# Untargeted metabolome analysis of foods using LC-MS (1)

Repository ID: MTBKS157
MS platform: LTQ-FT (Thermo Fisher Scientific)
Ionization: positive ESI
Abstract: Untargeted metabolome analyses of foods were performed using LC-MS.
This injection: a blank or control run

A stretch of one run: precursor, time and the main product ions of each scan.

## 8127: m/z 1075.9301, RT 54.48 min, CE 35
834.6891:100 654.2266:71 1029.8033:57

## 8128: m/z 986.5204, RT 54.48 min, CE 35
957.1526:100 966.1345:44 653.4401:31 953.6125:25 968.8029:17 781.8397:11 899.7913:6

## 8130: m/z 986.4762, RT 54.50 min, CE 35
959.2151:100 956.2454:88 825.5544:57 935.5912:46 900.9231:40 957.4625:37 730.4984:31 968.9471:20 894.3741:12 365.7008:9 897.1132:8

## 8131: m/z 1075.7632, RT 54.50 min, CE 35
524.0117:100 958.7328:61 793.8983:44

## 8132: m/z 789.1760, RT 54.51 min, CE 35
753.2443:100 626.4291:30 616.4007:30 323.3122:24 397.1924:18 441.6963:10

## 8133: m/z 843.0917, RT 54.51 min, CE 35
626.4183:100 834.0820:86 615.0148:21 702.4984:20

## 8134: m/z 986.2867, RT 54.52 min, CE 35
719.0026:100 943.7168:74 903.2035:68 968.2886:48 632.7949:44 926.7837:36 930.7361:28 872.0046:20 923.5811:19 766.5035:14 802.1797:13 584.4081:12 733.4010:12 885.6910:12

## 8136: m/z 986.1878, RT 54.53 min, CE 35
792.2295:100 640.3951:71 441.3505:17 819.4718:16

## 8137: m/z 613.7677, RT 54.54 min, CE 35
440.7996:100 595.5234:93 539.4605:73 570.0825:72 498.8317:63 285.1202:60 602.4327:50 357.8637:50 393.6863:48 577.6816:46 439.1224:44 438.1304:41 517.1654:38 584.7811:31

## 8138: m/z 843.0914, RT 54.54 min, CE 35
831.8519:100 825.1302:47 789.6377:44 824.2497:40 746.4501:29 608.1219:14 729.8445:13 782.2811:12

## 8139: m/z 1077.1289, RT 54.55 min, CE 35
1049.7386:100 1014.3811:80 1034.6006:44 624.7045:41 1030.3444:28

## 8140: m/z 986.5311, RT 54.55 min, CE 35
971.0157:100 967.1051:70 681.9574:48 857.3757:45 875.9121:33 895.8833:31 957.3896:29 966.3740:26 931.6565:25 848.0022:24 731.1464:22 956.5742:16 658.5995:13 899.7115:11

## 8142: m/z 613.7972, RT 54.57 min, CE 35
565.4129:100 595.5844:87 596.2064:78 583.1969:58 542.2800:58 414.8683:48 216.7600:37 478.2375:37 558.4100:33 555.1218:25 439.3425:20 473.1060:12

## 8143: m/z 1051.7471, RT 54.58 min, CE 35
943.8721:100

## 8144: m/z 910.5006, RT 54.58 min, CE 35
769.5471:100 869.4115:70 620.1051:51 897.1367:40 892.8528:38 874.3282:27 908.1023:15 750.2281:10

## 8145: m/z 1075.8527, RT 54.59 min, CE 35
948.5420:100 742.0947:50 748.2451:21

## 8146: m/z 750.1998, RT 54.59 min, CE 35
654.1138:100 732.1945:60 538.8987:32 691.3243:31 748.5853:27 666.6607:13

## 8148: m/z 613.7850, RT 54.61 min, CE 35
590.7010:100 586.8544:57 361.0718:43 525.4656:34 516.7327:26 532.0934:24 352.8021:21 447.9894:18 279.2409:16 599.2217:15 596.5215:14 567.8188:14 577.2888:13 523.7698:11

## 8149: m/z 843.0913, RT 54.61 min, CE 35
800.4683:100 835.0973:80 815.1860:38 825.7575:29 734.9377:24 728.9992:22 761.8907:21

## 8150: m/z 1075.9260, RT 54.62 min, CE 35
1031.6290:100 786.6785:52 631.5024:30 785.5251:20 925.9347:16 700.6379:15 953.5199:7

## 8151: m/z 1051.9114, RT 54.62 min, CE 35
639.3868:100 905.5973:53

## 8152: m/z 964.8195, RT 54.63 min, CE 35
849.8793:100 711.0259:53 722.7025:41 750.5720:37 850.9747:29 574.7874:13

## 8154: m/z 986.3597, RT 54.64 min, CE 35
881.6346:100 969.8577:95 960.1746:30 633.0359:26 968.0198:24 865.2825:20 745.5767:15 972.4747:13 967.3418:12 968.6763:10 959.3508:9 792.4819:9 961.0532:9 855.6967:7

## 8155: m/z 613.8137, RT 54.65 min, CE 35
595.4377:100 558.8322:79 600.7755:59 605.1771:57 569.1224:36 524.9659:35 597.0551:31 397.9601:30 552.3353:27 567.1239:27 493.2319:26 455.2620:23 444.4034:22 485.3575:21

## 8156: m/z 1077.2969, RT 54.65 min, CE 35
1042.1870:100 811.1417:42

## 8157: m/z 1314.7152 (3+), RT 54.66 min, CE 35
1978.3533:100 1973.5199:89 1955.2545:79 1898.9742:66 1995.5642:52 1972.0358:45 1982.7052:41 1804.5580:41 1941.2610:28 1953.0931:25 1943.7220:25 1987.5460:24 1923.7292:23 1927.2195:23

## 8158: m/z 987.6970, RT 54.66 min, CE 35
724.8474:100 888.2656:76 626.6183:40 754.8292:36 969.4377:33 937.6857:32 968.7310:31 526.6865:22 624.9470:15 645.2137:14 743.4576:14 770.5583:12 944.8066:12 723.7196:7

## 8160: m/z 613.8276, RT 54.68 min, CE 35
457.9787:100 539.1459:70 517.0518:70 567.8927:62 572.0580:59 596.7003:58 540.2944:57 577.0389:57 595.2672:46 265.1045:40 604.8669:39 456.9905:36 510.1823:34 324.9280:33

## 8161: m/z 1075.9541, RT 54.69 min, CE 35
534.1204:100 575.2664:81 748.8970:66 514.2492:34

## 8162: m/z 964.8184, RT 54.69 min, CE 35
926.1234:100 742.0726:39 928.3551:25 666.1611:22 460.5640:17 788.3215:17 947.4681:9 624.0236:7

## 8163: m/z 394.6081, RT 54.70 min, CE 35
377.2351:100 375.9107:27 366.3587:23 341.4096:22 331.2941:19 221.2579:16 253.1945:14 359.1955:14 141.0670:11 307.0745:11 246.9224:10 337.3376:8 351.1735:8 344.8275:8

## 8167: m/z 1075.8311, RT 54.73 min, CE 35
542.6094:100 668.4633:60 1036.2948:39 1037.9553:25

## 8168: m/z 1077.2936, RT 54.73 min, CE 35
674.1016:100

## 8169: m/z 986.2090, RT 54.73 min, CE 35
969.7451:100 725.8003:20 422.7919:20 963.4426:13 725.1649:11 949.2878:9 411.2795:5 849.1240:4

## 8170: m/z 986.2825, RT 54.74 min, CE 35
754.1107:100 881.4587:95 936.5054:80 949.2126:70 518.4706:51 937.3901:46 972.6172:27 964.9272:27 725.7983:20 933.8417:18 979.8628:17 548.6545:11 947.6277:7

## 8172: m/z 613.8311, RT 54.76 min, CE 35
585.1196:100 511.2344:62 509.7136:37 596.6456:26 528.3512:21 314.2850:20 567.8981:20 347.3220:18 460.2276:15

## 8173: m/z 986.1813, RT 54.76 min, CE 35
625.6487:100 866.1379:53 603.1849:21

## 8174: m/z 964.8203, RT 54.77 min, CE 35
856.1520:100 829.9694:47 898.4235:34 720.1404:13 839.3085:4

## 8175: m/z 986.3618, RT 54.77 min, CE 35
969.4404:100 926.3228:94 855.8082:92 743.5093:85 727.0715:31 745.4291:27 758.3895:24 898.6940:21 977.7950:21 887.8195:19 921.8845:16 905.7985:14 899.6848:13 959.0225:13

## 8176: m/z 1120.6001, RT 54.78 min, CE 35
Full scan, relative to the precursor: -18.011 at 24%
957.5984:100 990.2937:62 833.8102:49 890.2253:28 1083.7144:24 1102.2889:14 778.6848:11

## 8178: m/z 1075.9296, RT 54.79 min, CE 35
597.1372:100

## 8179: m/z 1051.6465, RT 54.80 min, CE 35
995.4194:100 934.7667:80

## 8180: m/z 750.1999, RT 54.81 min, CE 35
692.1061:100 574.2890:86 447.1341:80 592.4333:37 732.4735:32 412.2292:31 734.9435:27 713.8952:25 662.1781:18

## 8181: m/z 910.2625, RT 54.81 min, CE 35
882.7948:100 884.3024:76 850.7818:73 900.0468:52

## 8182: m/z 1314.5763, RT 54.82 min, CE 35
820.3728:100 1138.0104:65

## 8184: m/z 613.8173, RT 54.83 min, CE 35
596.1672:100 455.3018:70 539.3987:59 568.7133:39 432.9644:17

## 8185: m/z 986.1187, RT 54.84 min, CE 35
754.6481:100 654.0863:37 953.1057:35 937.8818:34 968.1132:19 839.6615:12 549.1274:8 529.6708:8 963.4678:7

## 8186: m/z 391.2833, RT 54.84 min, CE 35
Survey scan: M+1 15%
278.9249:100 280.0342:86 148.9148:77 166.8386:59 374.1624:42 343.1177:40 149.9701:39 261.0111:37 167.8335:37 361.2072:26 329.3933:19 217.0117:18 351.1836:15 383.1351:14

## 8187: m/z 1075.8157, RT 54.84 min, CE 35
1035.3158:100 1016.5789:31 928.9728:17 1058.5249:10

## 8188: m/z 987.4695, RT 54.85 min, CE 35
644.2584:100 631.4868:78 713.2825:42 931.3890:40

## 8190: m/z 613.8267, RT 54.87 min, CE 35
538.7607:100 552.0003:94 447.1226:93 407.3823:38 596.3959:32 568.2805:25 483.1758:15

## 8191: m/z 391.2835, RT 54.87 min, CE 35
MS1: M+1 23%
279.9690:100 148.8083:62 374.3781:48 149.9814:39 375.0042:26 351.1966:24 343.0938:18 260.2659:18 251.0738:17 299.1936:14 263.2863:13 315.0404:13 305.1394:12 218.2558:11

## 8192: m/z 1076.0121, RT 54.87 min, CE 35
304.2450:100 430.6527:68 654.1104:49 896.7426:42 1028.0663:41 1039.6097:15

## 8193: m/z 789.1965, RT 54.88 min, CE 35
740.9858:100 581.1241:38 745.5198:22 752.9425:20

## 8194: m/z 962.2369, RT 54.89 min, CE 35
944.9589:100 422.6665:92

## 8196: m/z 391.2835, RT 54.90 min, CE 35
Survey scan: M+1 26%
148.9165:100 279.9966:58 342.9678:43 278.9883:35 166.8303:33 150.0165:33 333.7136:16 374.1631:14 238.2897:12 260.7983:11 261.9548:11 356.9170:11 375.1209:8 125.0858:8

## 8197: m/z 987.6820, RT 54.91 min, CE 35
957.2073:100 937.0056:71

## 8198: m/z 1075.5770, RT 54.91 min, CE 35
1057.5111:100 1056.3867:84

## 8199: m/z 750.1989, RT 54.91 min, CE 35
732.1091:100 630.7355:88 732.9199:84 712.6190:52

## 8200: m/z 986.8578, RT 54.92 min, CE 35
864.3652:100 970.9775:92 969.7539:78 968.5828:56 961.9480:56 945.3881:54 874.6729:53 879.7185:50 956.9346:49 834.7749:44 813.9237:40 918.1058:40 872.5458:34 959.8276:30

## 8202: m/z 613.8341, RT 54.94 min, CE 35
517.4831:100 533.5771:81 555.5704:61 595.4520:59 586.9624:45 557.8019:42 519.8624:31 380.7451:29 569.3138:26 267.3308:22 473.2872:20 578.0655:15 365.3149:14 483.2422:13

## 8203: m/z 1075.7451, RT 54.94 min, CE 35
946.8119:100 914.9500:56

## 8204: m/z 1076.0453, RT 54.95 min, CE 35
993.3898:100 1067.0912:71 1005.2255:61 1013.8030:55 827.3351:40 418.9295:27 826.3947:26

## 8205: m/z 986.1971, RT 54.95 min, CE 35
969.5834:100 962.6486:98 936.3536:66 965.9719:62 898.7731:33 928.4379:32 972.4331:17 625.4912:17 720.4609:17 971.4850:15 685.4314:11 941.9113:9 850.4957:8 967.2578:7

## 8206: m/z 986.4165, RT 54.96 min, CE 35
881.5742:100 936.7075:55 935.5516:39 957.7822:38 898.7632:29 949.5487:18 744.4050:12 939.3556:11 921.5958:6 941.8320:6 732.4314:4 969.1428:4

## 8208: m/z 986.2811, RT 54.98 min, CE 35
500.2256:100 825.9854:89 963.8772:22 749.6249:20 948.5452:19 961.3347:13

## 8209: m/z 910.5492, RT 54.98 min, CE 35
836.1848:100 823.6101:81 901.1393:36 852.6353:16 894.9581:10 639.6025:10 868.7545:7 892.6333:6

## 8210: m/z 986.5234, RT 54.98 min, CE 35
959.1133:100 957.2483:39 769.9310:23 899.9346:18 944.8979:18 836.6545:18 881.9877:15 905.2246:11 686.4182:10 970.5394:9 857.8713:8 683.5346:6 799.8708:6 788.5492:6

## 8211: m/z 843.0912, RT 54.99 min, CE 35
422.1609:100 655.3995:61 798.8411:53 806.8455:31 462.8710:29 619.1036:27 804.5821:21 822.4420:15 824.6308:11

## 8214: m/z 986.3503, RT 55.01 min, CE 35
868.1051:100 971.3037:54 576.9905:52 781.4000:21 858.2004:19 940.0918:15 754.3164:11 529.0538:10

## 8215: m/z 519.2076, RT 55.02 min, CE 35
494.4108:100 501.0400:68 431.7257:42 349.2405:41 459.2971:37 260.0597:33 267.2218:28 364.9865:27 444.8917:25 357.3922:21 278.0526:15 437.8085:12 361.0492:11

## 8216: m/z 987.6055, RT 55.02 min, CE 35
919.4454:100 863.0815:97 906.4193:57 966.6943:51 921.7471:45 732.2677:39 725.7333:31 920.8773:22 925.8282:18 625.8145:16 969.6859:16 968.5598:15 512.3359:14 923.8328:12

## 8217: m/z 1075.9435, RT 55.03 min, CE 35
610.7200:100 791.9962:43 743.0553:28 1034.9443:15

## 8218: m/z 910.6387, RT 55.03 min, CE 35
771.6313:100 673.7291:54 657.9305:48 496.2908:45 704.5236:42 890.7321:38 860.5309:33 719.8845:28 645.3674:28 742.6588:26 725.5379:26 614.1299:22 893.5068:19 516.7149:18

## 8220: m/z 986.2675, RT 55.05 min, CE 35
959.2410:100 904.2897:58 965.5250:38 969.7557:36 495.5016:19 754.0619:19 947.3021:14 683.4778:14 971.5991:11 910.2434:11 967.7487:10 800.8142:9 919.0695:9 976.4568:6

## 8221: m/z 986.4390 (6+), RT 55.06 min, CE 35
1958.2068:100 1968.4231:77 1949.8610:52 1960.3575:50 1984.2845:33 1986.9789:30 1990.0148:24 1955.4802:21 1928.6799:21 1877.9114:14 1934.3065:13 1829.0997:13 1996.7882:11 1979.7058:11

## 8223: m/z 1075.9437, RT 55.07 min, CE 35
1057.9026:100 983.1824:58

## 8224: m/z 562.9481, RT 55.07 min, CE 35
544.6447:100 449.9478:78

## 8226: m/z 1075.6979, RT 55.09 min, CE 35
1035.8888:100 1039.7971:74 715.7478:69

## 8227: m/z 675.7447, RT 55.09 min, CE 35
657.3727:100 658.0336:46 527.7237:39 387.3580:29 308.9738:20 620.7410:20

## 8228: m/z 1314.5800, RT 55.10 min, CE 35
1107.7484:100 495.4984:9 496.6430:7

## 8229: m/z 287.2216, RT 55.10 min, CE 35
269.1820:100 149.0589:31 222.9103:21 246.0080:17 240.8859:15 270.0749:13 256.2077:12 184.9016:12 127.0271:11 171.0743:10 173.1609:9 160.9808:8 259.0714:8 226.0630:6

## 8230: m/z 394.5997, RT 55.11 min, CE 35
377.3216:100 376.3819:42 341.0800:19 337.1500:18 359.1192:17 352.2566:12 344.8985:11 348.0023:11 325.3519:10 304.9597:10 368.9063:10 263.7102:10 380.2604:9 353.2324:7

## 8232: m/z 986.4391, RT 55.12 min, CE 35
965.7615:100 899.9618:31 742.5167:22 914.6860:20 941.2528:19 968.4746:17 747.3416:14 970.5732:7 809.3425:4

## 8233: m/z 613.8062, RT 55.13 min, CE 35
482.6133:100 397.4341:71 411.5819:56

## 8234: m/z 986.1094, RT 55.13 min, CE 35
938.2010:100 982.6754:21 726.0339:18 725.2866:14 330.7053:6 899.4575:6

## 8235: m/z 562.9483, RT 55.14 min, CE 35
475.1696:100 527.0839:83 287.3033:74 551.9576:70 185.0005:69 545.5425:50 513.5738:40 349.9674:32 544.2629:30 505.3961:26 442.8815:21

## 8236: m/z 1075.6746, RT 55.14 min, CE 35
446.9614:100

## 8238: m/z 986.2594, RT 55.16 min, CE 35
943.2273:100 792.4344:90 874.5901:64 731.1404:54 820.5410:35 938.9044:17 902.0474:13

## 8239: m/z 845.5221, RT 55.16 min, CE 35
590.3652:100 812.9050:100 836.6056:96 799.4109:55 545.0738:53 828.0942:48 788.9911:44 819.4664:43 402.7241:31 826.9216:22 626.4443:18 807.0828:15 817.7433:13

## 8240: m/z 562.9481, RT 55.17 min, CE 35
545.1929:100 527.2610:81 415.4664:56 411.8018:45 486.4413:33 428.1728:28 444.8726:27 505.1232:23
